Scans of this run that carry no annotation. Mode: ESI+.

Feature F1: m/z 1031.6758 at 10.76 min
<158.965, 811>
<160.970, 94>
<226.950, 1000>
<227.951, 83>
<233.089, 51>
<251.156, 64>
<827.704, 160>
<828.558, 61>
<828.707, 97>
<879.730, 50>
<1027.742, 57>
<1028.727, 70>
<1029.669, 51>
<1029.786, 96>

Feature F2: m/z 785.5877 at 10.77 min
<146.974, 74>
<184.070, 1000>
<185.079, 119>
<196.103, 76>
<268.216, 61>
<433.240, 62>
<443.247, 85>
<445.296, 80>
<447.243, 91>
<471.294, 60>
<501.234, 110>
<501.309, 358>
<501.330, 377>
<502.330, 190>
<577.474, 73>
<577.530, 64>
<600.493, 73>
<782.492, 85>
<782.564, 93>
<782.598, 136>
<783.573, 257>
<785.582, 508>

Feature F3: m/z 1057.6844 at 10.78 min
<158.962, 501>
<223.005, 56>
<226.904, 100>
<226.952, 1000>
<227.956, 61>
<675.432, 42>
<853.683, 60>
<853.744, 94>
<854.730, 58>
<1054.721, 63>
<1054.793, 44>
<1055.746, 48>

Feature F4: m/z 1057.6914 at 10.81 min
<158.961, 399>
<226.952, 1000>
<228.959, 57>
<853.735, 152>
<854.715, 90>
<1055.771, 45>

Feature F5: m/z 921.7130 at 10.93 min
<334.168, 34>
<549.478, 42>
<571.440, 65>
<572.484, 31>
<597.489, 96>
<598.474, 53>
<611.377, 40>
<613.391, 37>
<625.517, 39>
<850.674, 46>
<851.661, 76>
<853.469, 40>
<853.553, 74>
<853.722, 1000>
<854.610, 78>
<854.728, 723>
<855.566, 50>
<855.725, 224>
<856.683, 35>
<856.746, 38>
<919.726, 52>

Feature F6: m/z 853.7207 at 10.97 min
<146.980, 58>
<235.122, 48>
<256.172, 43>
<429.072, 42>
<517.293, 46>
<549.495, 53>
<550.464, 51>
<565.416, 58>
<569.355, 45>
<571.468, 119>
<572.474, 62>
<575.493, 58>
<597.409, 76>
<603.528, 76>
<625.436, 52>
<625.506, 77>
<849.613, 45>
<850.583, 55>
<850.660, 350>
<851.593, 110>
<851.661, 226>
<853.729, 1000>

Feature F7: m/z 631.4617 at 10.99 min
<179.074, 47>
<226.954, 48>
<233.075, 1000>
<234.080, 159>
<235.096, 47>
<277.160, 47>
<451.321, 46>
<561.275, 47>
<629.464, 89>
<629.512, 85>
<629.547, 70>
<631.458, 444>

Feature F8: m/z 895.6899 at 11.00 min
<158.965, 70>
<226.952, 53>
<334.159, 54>
<523.467, 90>
<545.448, 104>
<549.470, 71>
<550.495, 48>
<571.476, 56>
<599.490, 55>
<613.383, 53>
<614.415, 79>
<692.601, 44>
<827.435, 59>
<827.486, 47>
<827.541, 76>
<827.717, 1000>
<828.713, 470>
<829.554, 48>
<829.655, 56>
<829.714, 156>
<893.645, 62>
<893.690, 71>

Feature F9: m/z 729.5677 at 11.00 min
<313.221, 64>
<389.230, 104>
<415.244, 407>
<415.301, 73>
<416.248, 103>
<417.205, 228>
<417.253, 1000>
<418.228, 119>
<418.264, 243>
<419.267, 126>
<443.298, 87>
<445.269, 90>
<471.351, 81>
<660.588, 226>
<661.591, 124>
<662.594, 223>
<686.430, 158>
<725.525, 106>
<727.446, 108>
<727.529, 170>
<727.598, 107>
<729.569, 359>

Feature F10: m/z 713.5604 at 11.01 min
<175.116, 48>
<247.088, 71>
<317.173, 51>
<361.224, 127>
<400.309, 50>
<401.092, 57>
<401.266, 1000>
<402.212, 86>
<402.273, 250>
<403.253, 76>
<417.250, 82>
<631.478, 89>
<713.569, 410>

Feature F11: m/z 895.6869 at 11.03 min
<226.950, 199>
<523.467, 51>
<544.449, 51>
<545.448, 114>
<549.407, 102>
<549.457, 100>
<550.494, 51>
<555.370, 49>
<571.313, 45>
<571.457, 96>
<577.516, 60>
<597.400, 60>
<599.483, 55>
<613.389, 75>
<686.581, 47>
<827.565, 118>
<827.717, 1000>
<828.442, 50>
<828.594, 85>
<828.711, 616>
<829.709, 278>
<893.673, 90>

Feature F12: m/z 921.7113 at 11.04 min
<210.062, 31>
<549.462, 68>
<551.497, 36>
<571.443, 75>
<571.469, 67>
<575.446, 36>
<575.480, 30>
<575.513, 35>
<597.489, 104>
<599.497, 42>
<600.491, 30>
<625.518, 42>
<636.482, 31>
<850.664, 60>
<851.668, 49>
<853.525, 37>
<853.724, 1000>
<854.568, 53>
<854.731, 689>
<855.733, 207>
<856.729, 100>
<919.644, 35>

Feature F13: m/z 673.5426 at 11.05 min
<317.178, 32>
<333.199, 1000>
<334.203, 194>
<361.234, 35>
<673.536, 172>

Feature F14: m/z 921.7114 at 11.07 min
<226.955, 62>
<549.482, 86>
<550.451, 42>
<550.504, 56>
<571.455, 114>
<572.423, 42>
<573.457, 58>
<575.507, 46>
<850.529, 39>
<850.610, 42>
<850.696, 86>
<851.699, 109>
<852.680, 56>
<853.616, 171>
<853.729, 1000>
<854.535, 38>
<854.724, 655>
<855.652, 65>
<855.737, 164>
<856.721, 67>
<919.722, 89>
<921.714, 71>

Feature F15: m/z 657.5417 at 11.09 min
<285.193, 36>
<291.192, 38>
<317.158, 141>
<317.206, 1000>
<318.215, 102>
<319.218, 44>
<657.547, 200>

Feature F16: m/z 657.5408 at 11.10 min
<317.209, 1000>
<318.210, 162>
<345.249, 32>
<657.538, 177>

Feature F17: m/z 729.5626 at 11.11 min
<184.072, 51>
<308.223, 42>
<321.235, 52>
<356.314, 38>
<359.201, 84>
<361.202, 44>
<415.235, 65>
<416.246, 45>
<417.168, 53>
<417.262, 1000>
<418.155, 60>
<418.266, 228>
<419.265, 42>
<445.303, 48>
<662.607, 66>
<685.434, 58>
<686.440, 69>
<715.730, 42>
<727.507, 56>
<727.553, 104>
<729.561, 320>

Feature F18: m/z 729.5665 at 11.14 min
<175.153, 39>
<345.225, 57>
<359.185, 40>
<359.208, 41>
<414.294, 45>
<415.248, 85>
<416.233, 48>
<417.257, 1000>
<418.163, 45>
<418.270, 214>
<446.303, 46>
<685.351, 49>
<685.435, 66>
<686.437, 83>
<726.526, 39>
<727.543, 116>
<727.611, 73>
<729.566, 260>

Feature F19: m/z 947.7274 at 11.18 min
<132.091, 34>
<245.234, 43>
<315.202, 33>
<575.418, 33>
<575.474, 47>
<577.514, 39>
<597.488, 113>
<598.484, 43>
<599.503, 99>
<624.514, 88>
<637.305, 32>
<879.468, 50>
<879.515, 46>
<879.582, 78>
<879.743, 1000>
<880.572, 48>
<880.745, 529>
<881.713, 88>
<881.772, 143>
<882.721, 44>
<943.701, 35>
<944.715, 42>

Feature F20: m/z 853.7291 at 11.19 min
<109.105, 71>
<111.120, 58>
<153.127, 69>
<265.257, 160>
<299.049, 56>
<401.237, 66>
<515.340, 58>
<549.337, 53>
<549.499, 103>
<565.422, 79>
<571.456, 64>
<571.509, 53>
<575.519, 117>
<576.493, 83>
<597.501, 125>
<599.502, 96>
<625.506, 111>
<850.616, 106>
<850.697, 171>
<851.645, 126>
<853.720, 1000>

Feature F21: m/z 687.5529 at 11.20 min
<331.163, 60>
<331.237, 66>
<333.040, 54>
<333.202, 1000>
<334.204, 176>
<345.229, 59>
<685.349, 147>
<685.433, 313>
<685.520, 81>
<685.558, 98>

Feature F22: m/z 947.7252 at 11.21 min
<137.128, 34>
<575.445, 45>
<575.493, 68>
<597.499, 88>
<599.483, 41>
<603.544, 52>
<623.514, 33>
<808.623, 52>
<809.595, 45>
<810.621, 54>
<879.593, 93>
<879.739, 1000>
<880.605, 80>
<880.743, 611>
<881.648, 60>
<881.701, 118>
<881.737, 120>
<882.387, 36>
<882.655, 45>
<943.748, 41>
<944.703, 40>
<945.707, 51>

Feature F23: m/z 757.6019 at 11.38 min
<109.101, 42>
<145.102, 46>
<149.096, 71>
<184.073, 100>
<345.219, 37>
<401.239, 42>
<415.241, 75>
<417.183, 60>
<417.258, 1000>
<418.217, 47>
<418.262, 172>
<419.231, 69>
<445.303, 39>
<469.337, 77>
<484.482, 46>
<754.580, 43>
<757.596, 332>

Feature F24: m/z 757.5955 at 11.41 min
<146.981, 46>
<184.071, 155>
<205.027, 35>
<341.035, 36>
<417.258, 1000>
<418.227, 55>
<418.263, 103>
<420.287, 35>
<469.341, 50>
<573.518, 34>
<754.602, 54>
<755.585, 88>
<757.590, 333>

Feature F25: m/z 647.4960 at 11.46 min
<123.116, 51>
<163.148, 83>
<209.043, 54>
<225.040, 64>
<225.107, 1000>
<226.110, 76>
<247.067, 63>
<264.266, 96>
<282.290, 59>
<647.503, 412>

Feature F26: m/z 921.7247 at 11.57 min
<551.506, 66>
<575.417, 62>
<575.534, 69>
<595.365, 48>
<597.484, 84>
<613.417, 59>
<853.733, 1000>
<854.551, 79>
<854.732, 521>
<855.719, 201>
<861.574, 49>
<918.726, 54>
<919.604, 65>

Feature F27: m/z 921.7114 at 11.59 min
<221.234, 52>
<225.044, 52>
<285.176, 67>
<549.480, 66>
<551.478, 76>
<575.495, 62>
<576.488, 61>
<597.412, 54>
<597.443, 60>
<597.492, 67>
<598.507, 105>
<853.720, 1000>
<854.645, 159>
<854.740, 731>
<855.739, 251>

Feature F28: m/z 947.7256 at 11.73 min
<577.516, 73>
<597.465, 44>
<597.500, 54>
<598.485, 32>
<599.497, 44>
<600.510, 33>
<623.507, 45>
<879.737, 1000>
<880.592, 40>
<880.643, 98>
<880.737, 533>
<881.739, 128>

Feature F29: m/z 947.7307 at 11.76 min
<146.985, 38>
<158.960, 33>
<577.512, 35>
<597.485, 42>
<599.395, 30>
<599.500, 65>
<601.520, 46>
<623.501, 65>
<879.483, 51>
<879.742, 1000>
<880.505, 41>
<880.572, 48>
<880.750, 547>
<881.661, 68>
<881.750, 210>
<882.750, 78>
<944.678, 34>

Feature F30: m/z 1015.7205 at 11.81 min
<97.102, 55>
<239.231, 66>
<575.487, 78>
<598.458, 51>
<599.482, 96>
<601.365, 59>
<602.522, 53>
<623.483, 77>
<623.531, 58>
<879.625, 111>
<879.740, 1000>
<880.537, 78>
<880.731, 629>
<881.707, 70>
<881.775, 86>
<1012.761, 52>
<1013.535, 61>

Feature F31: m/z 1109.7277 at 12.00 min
<158.960, 346>
<226.949, 1000>
<320.213, 51>
<880.742, 52>
<905.768, 185>
<906.635, 70>
<906.746, 60>
<906.792, 83>

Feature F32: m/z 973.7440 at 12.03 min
<226.947, 184>
<322.994, 43>
<430.909, 43>
<623.475, 69>
<625.464, 52>
<653.547, 48>
<772.986, 41>
<834.545, 42>
<905.462, 41>
<905.703, 476>
<905.762, 1000>
<906.564, 66>
<906.649, 60>
<906.754, 723>
<907.666, 50>
<907.711, 131>
<907.755, 182>
<908.720, 64>
<908.802, 43>
<969.756, 61>
<970.696, 53>
<973.744, 50>

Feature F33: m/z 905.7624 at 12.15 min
<146.981, 344>
<158.958, 110>
<216.922, 103>
<226.949, 730>
<278.005, 82>
<288.178, 70>
<294.934, 180>
<362.934, 221>
<430.911, 91>
<498.912, 83>
<601.515, 104>
<603.523, 84>
<623.495, 120>
<625.520, 174>
<651.528, 81>
<652.528, 103>
<652.611, 112>
<777.586, 86>
<834.539, 80>
<834.618, 111>
<835.608, 239>
<905.764, 1000>

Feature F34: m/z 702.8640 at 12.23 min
<158.963, 185>
<184.073, 63>
<226.951, 1000>
<227.955, 36>
<294.937, 43>
<362.924, 121>
<430.908, 47>

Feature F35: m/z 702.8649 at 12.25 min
<158.962, 242>
<184.072, 82>
<226.950, 1000>
<227.953, 31>
<294.937, 43>
<362.926, 109>
<430.914, 45>

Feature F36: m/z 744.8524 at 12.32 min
<126.092, 45>
<146.984, 72>
<158.959, 95>
<184.022, 47>
<184.073, 820>
<200.903, 58>
<200.951, 1000>
<226.955, 346>
<268.923, 49>
<270.960, 47>
<306.047, 47>
<306.272, 50>
<310.303, 42>
<310.930, 42>
<336.928, 386>
<362.917, 65>
<378.910, 42>
<404.846, 63>
<404.911, 158>
<430.915, 47>
<514.896, 44>
<605.526, 74>

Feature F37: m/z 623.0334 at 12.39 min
<125.987, 83>
<204.969, 49>
<287.953, 95>
<289.946, 67>
<311.939, 63>
<331.948, 135>
<333.947, 60>
<351.960, 87>
<391.975, 64>
<393.968, 257>
<395.964, 55>
<413.978, 155>
<415.973, 131>
<455.989, 211>
<457.974, 57>
<475.988, 183>
<477.992, 364>
<478.978, 60>
<540.005, 763>
<541.010, 193>
<558.016, 313>
<623.029, 1000>

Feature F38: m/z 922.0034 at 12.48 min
<301.054, 39>
<301.137, 88>
<536.806, 39>
<621.996, 41>
<626.802, 47>
<746.066, 51>
<789.979, 35>
<807.237, 36>
<922.005, 1000>

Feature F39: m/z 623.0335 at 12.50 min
<204.975, 66>
<287.940, 58>
<291.932, 66>
<329.954, 51>
<331.948, 103>
<333.951, 52>
<351.957, 72>
<373.962, 57>
<393.970, 224>
<411.982, 51>
<413.975, 159>
<415.972, 137>
<455.986, 165>
<457.978, 54>
<475.994, 243>
<477.990, 360>
<478.986, 51>
<540.007, 980>
<541.011, 132>
<558.017, 324>
<559.024, 57>
<623.034, 1000>

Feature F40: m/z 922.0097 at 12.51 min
<144.991, 39>
<247.167, 46>
<261.180, 39>
<301.136, 174>
<302.146, 44>
<622.014, 45>
<623.047, 45>
<633.760, 44>
<661.645, 39>
<667.688, 48>
<764.053, 40>
<922.008, 1000>

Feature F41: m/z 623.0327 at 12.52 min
<269.942, 63>
<287.951, 60>
<289.942, 103>
<290.928, 47>
<331.953, 137>
<351.957, 107>
<353.955, 67>
<373.962, 62>
<391.979, 47>
<393.970, 326>
<395.962, 48>
<413.976, 188>
<415.971, 173>
<455.988, 194>
<457.987, 84>
<475.991, 270>
<477.989, 443>
<478.986, 50>
<540.008, 999>
<541.010, 141>
<558.018, 386>
<623.031, 1000>

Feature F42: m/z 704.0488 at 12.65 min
<125.078, 54>
<155.066, 60>
<167.046, 67>
<184.071, 57>
<252.152, 52>
<276.957, 60>
<364.853, 57>
<477.144, 50>
<500.257, 52>
<559.178, 51>
<622.028, 88>
<643.922, 113>
<644.005, 1000>
<644.997, 110>

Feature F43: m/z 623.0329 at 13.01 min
<269.939, 56>
<289.945, 99>
<290.927, 38>
<311.947, 47>
<329.955, 44>
<331.954, 94>
<351.958, 107>
<353.957, 42>
<373.962, 38>
<393.970, 249>
<395.970, 44>
<413.974, 171>
<415.972, 147>
<455.989, 200>
<457.979, 55>
<475.993, 238>
<477.989, 441>
<478.991, 47>
<540.006, 1000>
<541.007, 137>
<558.015, 356>
<623.031, 967>

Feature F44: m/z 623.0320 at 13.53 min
<269.938, 46>
<289.944, 65>
<290.930, 47>
<291.940, 58>
<311.952, 45>
<331.955, 125>
<333.946, 52>
<351.959, 85>
<353.956, 51>
<373.965, 45>
<393.971, 210>
<413.976, 160>
<415.972, 145>
<455.986, 184>
<457.986, 81>
<475.993, 239>
<477.989, 405>
<478.991, 62>
<540.006, 1000>
<541.009, 130>
<558.016, 342>
<623.032, 902>

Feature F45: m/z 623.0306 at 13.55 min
<269.936, 44>
<289.941, 71>
<290.926, 61>
<291.938, 51>
<331.954, 99>
<351.960, 110>
<353.950, 53>
<373.966, 49>
<393.971, 251>
<395.967, 48>
<413.978, 137>
<415.972, 129>
<455.986, 231>
<457.982, 59>
<475.995, 260>
<477.992, 426>
<478.979, 57>
<540.006, 1000>
<541.009, 116>
<558.017, 334>
<559.017, 45>
<623.032, 968>

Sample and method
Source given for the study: animalia
Mass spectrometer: maXis
Preparation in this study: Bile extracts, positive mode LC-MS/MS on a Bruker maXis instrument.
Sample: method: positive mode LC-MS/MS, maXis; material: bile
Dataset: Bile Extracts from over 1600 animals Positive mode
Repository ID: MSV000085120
